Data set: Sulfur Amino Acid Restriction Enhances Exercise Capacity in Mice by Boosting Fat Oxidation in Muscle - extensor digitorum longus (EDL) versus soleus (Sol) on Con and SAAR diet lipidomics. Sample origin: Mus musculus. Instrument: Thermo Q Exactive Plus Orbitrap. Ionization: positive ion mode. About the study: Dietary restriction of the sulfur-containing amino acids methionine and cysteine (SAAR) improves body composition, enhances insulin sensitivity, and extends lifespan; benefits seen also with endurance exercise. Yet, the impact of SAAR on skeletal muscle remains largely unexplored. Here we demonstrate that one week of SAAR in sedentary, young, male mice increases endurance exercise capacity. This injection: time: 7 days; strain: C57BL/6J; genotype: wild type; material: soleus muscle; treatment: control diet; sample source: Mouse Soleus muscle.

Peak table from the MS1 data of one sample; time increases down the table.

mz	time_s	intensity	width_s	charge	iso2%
956.824	1209	5.8e5	8	-	-
806.759	1209	3.5e5	8	-	-
834.598	1211	1.3e6	8	1	-
996.895	1211	1.1e6	8	1	-
820.741	1211	9.3e5	11	1	-
680.479	1211	6.5e5	14	-	-
829.725	1211	5.1e5	4	-	-
599.502	1211	4.9e5	8	-	-
589.519	1211	4.9e5	6	-	-
666.599	1211	3.9e5	14	-	-
686.654	1211	3.4e5	8	-	-
793.555	1211	3.3e5	10	-	-
962.817	1211	3.0e5	6	-	-
867.819	1212	4.9e5	13	-	-
906.788	1212	4.6e5	7	1	-
896.828	1212	3.8e5	6	-	-
976.830	1213	2.1e6	25	1	30
938.817	1213	6.2e5	11	-	-
832.774	1213	4.1e5	11	-	-
738.743	1213	3.2e5	7	-	-
892.832	1215	1.7e6	10	-	-
851.581	1215	1.6e6	10	1	-
850.000	1215	1.4e6	11	1	-
922.843	1215	1.1e6	8	1	-
833.757	1215	9.8e5	6	1	-
964.850	1215	9.0e5	10	-	-
767.779	1215	4.3e5	14	-	-
855.738	1216	1.4e6	10	1	-
851.569	1216	1.1e6	11	1	-
984.874	1216	8.7e5	7	-	-
313.273	1216	4.0e5	10	-	-
546.399	1216	3.3e5	13	-	-
875.972	1219	1.6e6	14	-	-
665.595	1219	9.6e5	39	-	-
877.620	1219	8.6e5	13	-	-
859.774	1219	8.0e5	14	-	-
933.828	1219	4.0e5	11	-	-
848.669	1219	3.0e5	13	-	-
941.827	1220	2.0e6	13	1	-
877.632	1220	1.7e6	15	1	22
881.754	1220	1.5e6	13	1	-
948.858	1220	1.5e6	13	1	24
878.628	1220	1.1e6	8	1	-
990.867	1220	4.4e5	13	-	-
742.670	1222	2.1e6	10	1	16
875.984	1222	1.2e6	13	-	-
385.328	1223	3.5e5	14	-	-
760.718	1223	3.3e5	13	-	-
901.956	1224	1.5e6	13	-	-
690.617	1226	1.1e6	13	-	-
666.598	1226	4.6e5	13	-	-
967.842	1227	2.1e6	13	1	-
944.843	1227	7.8e5	10	-	-
903.123	1227	3.0e5	10	-	-
901.942	1229	1.4e6	6	-	-
974.873	1229	1.3e6	18	1	-
904.686	1229	1.1e6	13	1	-
885.790	1229	1.0e6	13	1	34
958.842	1229	8.5e5	13	1	-
902.509	1229	3.7e5	13	-	-
601.518	1230	1.6e6	13	1	-
691.621	1230	5.8e5	11	-	-
767.778	1230	3.4e5	24	-	-
563.612	1230	3.1e5	13	-	-
907.769	1231	1.5e6	17	1	26
940.830	1231	1.1e6	20	-	-
808.773	1231	1.1e6	10	1	-
629.549	1231	8.6e5	11	1	-
591.534	1231	6.3e5	13	1	-
993.857	1231	3.6e5	11	-	-
970.857	1231	3.2e5	11	-	-
998.910	1233	2.7e6	11	1	-
882.790	1233	2.4e6	11	1	-
957.862	1233	1.7e6	17	-	-
938.816	1233	3.3e5	10	-	-
806.568	1234	2.4e6	6	1	-
832.774	1234	1.2e6	11	1	-
835.603	1234	7.8e5	6	-	-
792.706	1234	6.5e5	13	-	-
791.703	1234	6.5e5	11	-	-
845.741	1234	5.0e5	17	-	-
758.568	1234	4.8e5	8	-	-
760.584	1234	4.3e5	7	-	-
805.748	1234	4.3e5	24	-	-
786.601	1234	3.5e5	7	-	-
251.163	1234	3.5e5	18	-	-
923.788	1234	3.2e5	11	-	-
911.809	1234	3.0e5	7	-	-
933.787	1236	8.8e5	11	1	-
897.773	1236	7.0e5	18	-	-
964.831	1236	6.4e5	10	1	-
580.638	1236	3.9e5	10	1	-
762.805	1236	3.0e5	14	-	-
858.790	1237	1.9e6	10	1	-
935.824	1237	1.1e6	10	-	-
594.654	1237	1.1e6	11	1	-
577.627	1237	7.4e5	13	1	-
908.862	1238	2.7e6	10	1	22
884.805	1238	1.5e6	10	1	-
934.820	1238	1.1e6	11	-	-
857.755	1238	6.3e5	8	1	-
966.846	1238	4.6e5	17	-	-
617.549	1238	3.9e5	14	-	-
853.592	1238	3.3e5	10	-	-
551.503	1240	2.2e6	8	1	-
895.852	1240	5.1e5	13	-	-
563.539	1240	3.5e5	11	-	-
910.816	1241	1.6e6	17	1	-
924.858	1241	4.4e5	10	1	-
692.633	1241	3.3e5	13	1	-
950.873	1243	9.7e5	10	1	23
934.844	1243	5.2e5	6	1	-
992.884	1243	3.3e5	13	1	-
988.889	1243	3.1e5	4	1	-
883.770	1244	1.4e6	13	1	24
879.649	1244	1.0e6	8	1	18
920.842	1244	8.1e5	11	-	-
861.790	1244	4.6e5	8	-	-
877.979	1245	6.9e5	13	-	-
976.889	1248	8.8e5	15	1	35
604.537	1250	8.9e5	13	-	-
903.960	1250	8.2e5	13	-	-
906.699	1250	5.2e5	8	-	-
631.565	1251	1.1e6	13	-	-
970.859	1251	6.5e5	11	-	-
960.856	1251	4.5e5	10	-	-
